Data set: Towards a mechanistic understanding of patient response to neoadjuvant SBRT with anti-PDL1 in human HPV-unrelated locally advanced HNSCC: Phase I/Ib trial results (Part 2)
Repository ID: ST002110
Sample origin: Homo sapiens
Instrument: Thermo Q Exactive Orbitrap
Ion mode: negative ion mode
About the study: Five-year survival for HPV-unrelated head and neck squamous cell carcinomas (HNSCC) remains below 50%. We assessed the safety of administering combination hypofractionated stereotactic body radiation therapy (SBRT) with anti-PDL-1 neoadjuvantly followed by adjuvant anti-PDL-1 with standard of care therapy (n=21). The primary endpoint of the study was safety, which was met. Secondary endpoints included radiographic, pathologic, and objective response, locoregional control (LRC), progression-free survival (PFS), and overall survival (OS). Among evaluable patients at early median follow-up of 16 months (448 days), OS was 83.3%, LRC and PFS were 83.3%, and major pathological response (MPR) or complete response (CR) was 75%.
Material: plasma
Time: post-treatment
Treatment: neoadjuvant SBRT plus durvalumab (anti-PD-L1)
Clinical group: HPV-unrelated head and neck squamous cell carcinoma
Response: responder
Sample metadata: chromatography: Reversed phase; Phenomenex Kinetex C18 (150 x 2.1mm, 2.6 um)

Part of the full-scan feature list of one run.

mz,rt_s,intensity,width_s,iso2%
326.919,39,5.8e5,1,-
230.899,39,5.8e5,1,-
244.915,39,5.3e5,1,-
316.890,39,4.8e5,1,-
162.911,39,4.8e5,2,-
256.934,39,4.8e5,1,-
338.937,39,4.7e5,1,-
298.887,39,4.2e5,1,-
296.973,39,4.2e5,1,-
282.958,39,3.9e5,1,-
392.909,39,3.9e5,1,-
205.017,39,3.7e5,1,-
378.893,39,3.7e5,1,-
257.075,39,3.6e5,1,-
340.917,39,3.3e5,1,-
174.930,39,3.3e5,1,-
104.034,39,2.9e5,2,-
310.989,39,2.7e5,1,-
394.906,39,2.5e5,1,-
215.032,40,2.0e7,2,34
87.007,40,1.2e7,2,-
145.061,40,7.8e6,2,-
171.026,40,5.1e6,2,-
269.088,40,4.6e6,1,-
266.963,40,1.3e6,1,-
334.950,40,1.3e6,2,-
348.966,40,1.2e6,2,-
252.947,40,1.0e6,2,-
124.006,40,1.0e6,2,-
184.959,40,8.4e5,1,-
258.982,40,8.4e5,1,-
260.980,40,7.6e5,1,-
280.978,40,7.6e5,1,-
416.953,40,7.2e5,1,-
320.935,40,7.2e5,2,-
169.011,40,7.0e5,2,-
154.995,40,7.0e5,2,-
362.982,40,6.6e5,1,-
238.931,40,6.0e5,2,-
321.018,40,5.9e5,1,-
160.998,40,5.9e5,1,-
198.975,40,5.3e5,2,-
213.016,40,5.3e5,1,-
239.015,40,5.0e5,3,-
403.021,40,4.3e5,1,-
406.924,40,4.2e5,1,-
307.002,40,4.0e5,1,-
253.030,40,3.9e5,1,-
444.985,40,3.8e5,1,-
350.963,40,3.7e5,1,-
164.956,40,3.5e5,3,-
336.947,40,3.4e5,1,-
267.072,40,3.2e5,1,-
282.975,40,3.1e5,1,-
235.019,40,3.0e5,1,-
254.944,40,2.9e5,2,-
364.961,40,2.8e5,1,-
389.006,40,2.8e5,2,-
306.919,40,2.7e5,2,-
374.990,40,2.5e5,1,-
167.020,40,2.3e7,2,-
103.039,40,8.8e6,2,-
101.023,40,2.5e6,2,-
71.012,40,2.0e6,2,-
143.034,40,1.6e6,2,-
213.049,40,9.1e5,2,-
185.042,40,8.8e5,1,-
88.039,40,7.5e5,2,-
280.989,40,7.2e5,3,-
283.103,40,6.0e5,1,-
430.969,40,5.9e5,1,-
177.040,40,5.7e5,2,-
295.005,40,5.0e5,2,-
402.938,40,4.6e5,2,-
118.050,40,4.5e5,2,-
74.023,40,4.2e5,2,-
156.027,40,4.2e5,1,-
131.081,40,4.0e5,2,-
235.008,40,3.8e5,1,-
498.956,40,3.2e5,2,-
484.941,40,3.2e5,2,-
335.034,40,3.1e5,1,-
512.972,40,2.9e5,1,-
168.017,40,2.8e5,1,-
174.087,40,2.7e5,1,-
141.016,40,2.4e7,3,1
112.984,40,1.6e7,9,-
179.055,40,1.5e7,2,1
225.061,40,4.8e6,2,13
291.007,40,3.4e6,2,-
276.992,40,3.0e6,2,-
209.004,40,2.8e6,2,-
358.995,40,2.5e6,2,-
373.010,40,2.5e6,2,-
119.034,40,2.5e6,2,-
113.023,40,2.4e6,2,-
305.023,40,2.3e6,2,-
223.019,40,2.2e6,2,-
161.044,40,2.2e6,2,-
194.988,40,1.8e6,2,-
387.026,40,1.3e6,2,-
239.077,40,1.3e6,2,-
455.013,40,1.2e6,1,-
154.061,40,1.1e6,2,-
523.001,40,8.4e5,1,-
508.985,40,7.6e5,1,-
131.034,40,6.5e5,2,-
537.016,40,6.1e5,1,-
494.969,40,5.6e5,2,-
359.120,40,5.2e5,1,-
469.029,40,4.8e5,1,-
590.988,40,4.6e5,1,-
151.060,40,4.3e5,2,-
307.065,40,4.1e5,1,-
115.050,40,3.9e5,2,-
576.973,40,3.8e5,1,-
170.042,40,3.5e5,2,-
605.004,40,3.4e5,1,-
321.080,40,3.4e5,1,-
672.992,40,2.7e5,1,-
658.976,40,2.6e5,1,-
182.042,41,7.5e5,1,-
133.049,41,6.2e5,2,-
196.058,41,5.1e5,1,-
102.055,41,2.6e5,2,-
114.055,41,2.2e6,1,-
126.904,41,3.4e8,1,-
203.092,41,4.6e7,1,1
440.860,41,3.3e7,1,1
568.772,41,3.0e7,1,1
680.750,41,1.4e7,1,2
694.765,41,9.3e6,1,2
398.849,41,8.1e6,1,-
526.762,41,7.9e6,1,-
411.129,41,6.8e6,1,3
224.061,41,6.3e6,1,-
130.086,41,5.5e6,1,-
312.948,41,4.2e6,1,-
116.070,41,4.0e6,1,-
458.871,41,3.6e6,1,-
129.054,41,3.4e6,1,-
276.799,41,3.4e6,1,-
117.054,41,3.1e6,1,-
271.080,41,2.5e6,1,-
586.783,41,2.5e6,1,-
180.066,41,2.4e6,1,-
83.049,41,2.0e6,1,-
198.074,41,1.6e6,1,-
209.066,41,1.6e6,1,-
285.095,41,1.6e6,1,-
702.732,41,1.6e6,2,-
612.762,41,1.5e6,1,-
205.060,41,1.4e6,1,-
115.039,41,1.4e6,1,-
112.050,41,1.3e6,1,-
263.104,41,1.2e6,1,-
172.990,41,1.2e6,1,-
433.111,41,1.2e6,1,-
184.058,41,1.2e6,1,-
223.082,41,1.1e6,1,-
124.990,41,1.1e6,1,-
748.738,41,1.0e6,2,-
197.031,41,1.0e6,1,-
770.719,41,9.7e5,1,-
716.748,41,9.1e5,1,-
784.735,41,8.3e5,1,-
670.721,41,8.3e5,1,-
238.077,41,8.3e5,1,-
762.753,41,8.1e5,1,-
312.823,41,7.9e5,3,-
397.150,41,7.7e5,1,-
216.033,41,7.6e5,1,-
188.001,41,7.6e5,2,-
212.002,41,7.5e5,1,-
131.070,41,6.1e5,1,-
188.985,41,6.0e5,1,-
798.751,41,5.8e5,1,-
121.028,41,5.6e5,2,-
208.907,41,5.3e5,1,-
212.090,41,5.0e5,1,-
413.146,41,4.7e5,1,-
776.769,41,4.6e5,1,-
199.037,41,4.4e5,1,-
191.107,41,4.1e5,1,-
246.074,41,4.1e5,1,-
232.059,41,4.0e5,1,-
353.083,41,3.9e5,1,-
147.065,41,3.8e5,1,-
852.722,41,3.7e5,1,-
163.060,41,3.6e5,1,-
866.738,41,3.5e5,1,-
312.109,41,3.5e5,1,-
838.844,41,3.4e5,1,-
339.067,41,3.2e5,1,-
383.156,41,3.1e5,1,-
217.017,41,3.0e5,1,-
148.042,41,2.9e5,1,-
369.155,41,2.9e5,1,-
765.840,41,2.9e5,1,-
590.754,41,2.7e5,1,-
187.097,41,2.6e5,1,-
672.718,41,2.6e5,1,-
165.031,41,2.5e5,1,-
181.050,41,2.5e5,1,-
472.886,42,1.3e6,1,-
230.996,42,1.2e6,2,-
164.071,42,8.6e5,2,-
838.707,42,2.7e5,1,-
100.932,42,2.6e5,3,-
508.985,43,7.0e5,4,-
590.988,43,3.8e5,4,-
658.976,43,3.1e5,4,-
576.973,44,4.8e5,4,-
344.979,44,2.1e6,4,2
426.982,44,1.2e6,4,3
412.967,44,1.1e6,4,-
494.970,44,7.9e5,4,4
480.954,44,7.4e5,4,-
562.957,44,4.8e5,4,-
630.945,44,3.4e5,3,-
644.960,44,3.2e5,4,-
262.976,44,2.4e6,5,2
330.964,44,1.9e6,5,2
398.951,45,1.1e6,4,-
466.938,45,6.9e5,4,-
548.941,45,4.8e5,4,-
534.926,45,4.2e5,4,-
616.929,45,3.5e5,3,-
187.006,45,3.1e5,4,-
602.913,45,2.8e5,4,-
452.923,45,4.2e5,4,-
248.960,46,2.5e6,4,2
316.948,46,1.7e6,4,2
180.972,46,1.5e6,5,-
384.935,46,7.1e5,4,-
238.931,46,2.9e5,5,-
306.919,46,2.8e5,5,-
97.039,46,2.5e5,10,-
370.957,47,2.8e5,4,-
203.092,47,3.6e6,3,-
288.953,47,5.3e5,3,-
271.080,47,4.0e5,3,-
220.965,47,3.5e5,3,-
354.925,47,3.2e5,2,-
302.969,47,3.1e5,3,-
356.940,47,2.7e5,3,-
286.937,48,4.0e5,3,-
218.949,48,8.4e5,3,2
258.942,48,2.9e5,3,-
152.977,49,5.4e5,4,-
99.005,49,3.9e5,5,-
84.989,49,7.9e5,4,-
190.954,49,6.4e5,4,1
162.959,49,3.8e5,5,-
180.066,53,4.1e5,2,-
130.086,53,1.5e6,3,-
203.092,54,3.1e6,5,1
134.893,54,6.0e5,9,-
187.097,55,2.8e5,3,-
100.998,58,3.7e5,5,-
126.904,62,2.8e7,5,-
440.860,62,2.0e6,4,-
380.714,62,6.0e5,4,-
398.849,62,5.7e5,4,-
526.761,62,5.4e5,4,-
312.948,62,2.8e5,4,-
568.772,63,1.9e6,4,-
680.750,63,5.4e5,5,-
146.960,64,6.1e5,46,-
92.024,69,2.6e5,50,-
68.013,69,4.4e5,54,-
191.107,73,2.9e6,9,1
257.079,73,4.9e5,9,-
235.097,73,1.0e6,9,-
203.092,81,3.0e6,7,1
164.071,81,4.0e5,16,-
134.893,93,5.9e5,39,-
112.984,100,1.1e6,10,-
115.050,100,3.8e5,40,-
98.023,100,3.7e5,42,-
113.034,100,3.5e5,42,-
85.003,100,2.5e5,45,-
75.007,101,2.5e5,56,-
174.955,102,2.1e6,19,1
411.129,104,4.1e6,2,-
83.024,104,2.1e6,44,3
103.013,104,1.2e6,40,1
263.104,104,1.2e6,2,-
205.060,104,4.2e5,1,-
73.028,104,3.0e5,1,-
331.140,104,8.7e6,1,-
203.082,104,5.1e6,1,-
172.990,104,2.1e6,1,-
121.028,104,1.0e6,2,-
413.145,104,7.9e5,1,-
312.823,104,7.0e5,55,-
165.065,104,4.5e5,1,-
109.039,104,4.4e5,11,-
246.075,104,3.4e5,1,-
174.055,104,3.2e5,2,-
91.029,104,2.6e5,8,-
204.066,104,2.5e5,2,-
231.123,104,5.6e7,1,-
397.150,104,3.5e7,2,3
224.061,104,6.4e6,1,-
153.018,104,2.4e6,1,-
175.024,104,1.5e6,2,-
212.002,104,1.3e6,1,-
369.155,104,1.2e6,2,-
216.033,104,1.2e6,1,-
238.077,104,1.2e6,1,-
200.038,104,9.5e5,1,-
795.307,104,7.8e5,1,-
83.049,104,5.7e5,1,-
225.059,104,5.3e5,1,-
215.128,104,4.3e5,2,-
113.023,104,3.9e5,2,-
385.150,104,3.1e5,1,-
225.069,104,2.9e5,1,-
173.081,104,2.9e5,1,-
188.951,104,2.7e5,1,-
230.997,105,1.8e7,2,4
151.039,105,1.4e6,2,-
309.101,105,1.0e6,3,4
385.169,105,9.3e5,1,-
465.137,105,5.0e5,2,-
585.164,105,4.8e5,1,-
263.628,105,4.6e5,1,-
178.066,105,3.0e5,1,-
256.155,105,2.9e5,1,-
187.006,105,5.1e7,1,4
254.623,105,8.8e5,1,-
107.048,105,4.7e5,1,-
188.006,105,2.6e5,1,-
168.988,105,5.2e5,2,-
157.086,105,3.6e5,3,-
188.971,106,1.1e6,2,-
261.134,106,8.4e5,3,-
288.124,106,3.7e5,1,-
353.160,106,2.4e7,1,3
199.006,106,1.3e6,1,-
245.049,106,1.1e6,2,-
245.012,106,6.3e5,1,-
202.987,106,6.1e5,3,-
203.128,106,4.8e5,2,-
383.153,106,4.3e5,2,-
201.022,106,3.8e5,2,-
83.049,107,2.2e6,1,-
299.111,107,1.3e6,3,-
361.081,107,6.5e5,2,-
71.048,107,4.6e5,1,-
585.291,107,3.3e5,1,-
375.097,107,2.5e5,2,-
231.123,107,2.8e8,2,1
463.255,107,6.4e6,2,4
273.080,107,3.9e6,2,4
485.236,107,1.3e6,2,3
267.100,107,1.3e6,2,34
127.039,107,4.4e5,2,-
733.333,107,4.0e5,2,-
283.024,107,3.6e5,2,-
413.200,107,3.1e5,2,-
547.207,107,2.9e5,2,-
246.950,107,1.0e7,1,5
471.208,107,1.9e6,2,6
369.174,107,6.9e5,2,-
213.022,107,3.8e5,2,-
543.208,107,3.7e5,2,-
379.139,107,3.6e5,2,-
464.301,107,3.6e5,1,-
221.121,107,3.3e5,2,-
289.082,107,3.1e5,2,-
381.155,107,5.8e6,2,3
214.144,107,5.8e5,2,-
243.123,107,5.6e5,2,-
299.044,107,4.4e5,4,-
159.102,107,3.3e5,6,-
240.979,107,2.5e5,1,-
248.080,108,6.5e5,2,-
185.117,108,7.0e5,2,-
133.065,109,5.0e6,2,-
367.158,109,3.2e6,2,4
219.113,109,8.9e5,2,-
159.117,109,5.9e5,2,-
119.085,109,3.7e5,2,-
117.070,109,3.5e5,2,-
351.076,109,2.8e5,2,-
221.118,109,2.4e7,2,1
177.127,109,1.3e7,2,1
443.244,109,1.8e6,1,6
461.203,109,1.8e6,2,4
179.081,109,1.6e6,2,-
116.927,109,1.5e6,55,-
275.054,109,1.2e6,4,-
299.099,109,1.0e6,6,-
267.124,109,9.6e5,2,-
289.106,109,8.2e5,2,-
397.205,109,7.0e5,1,-
621.328,109,4.4e5,2,-
277.051,109,4.0e5,4,-
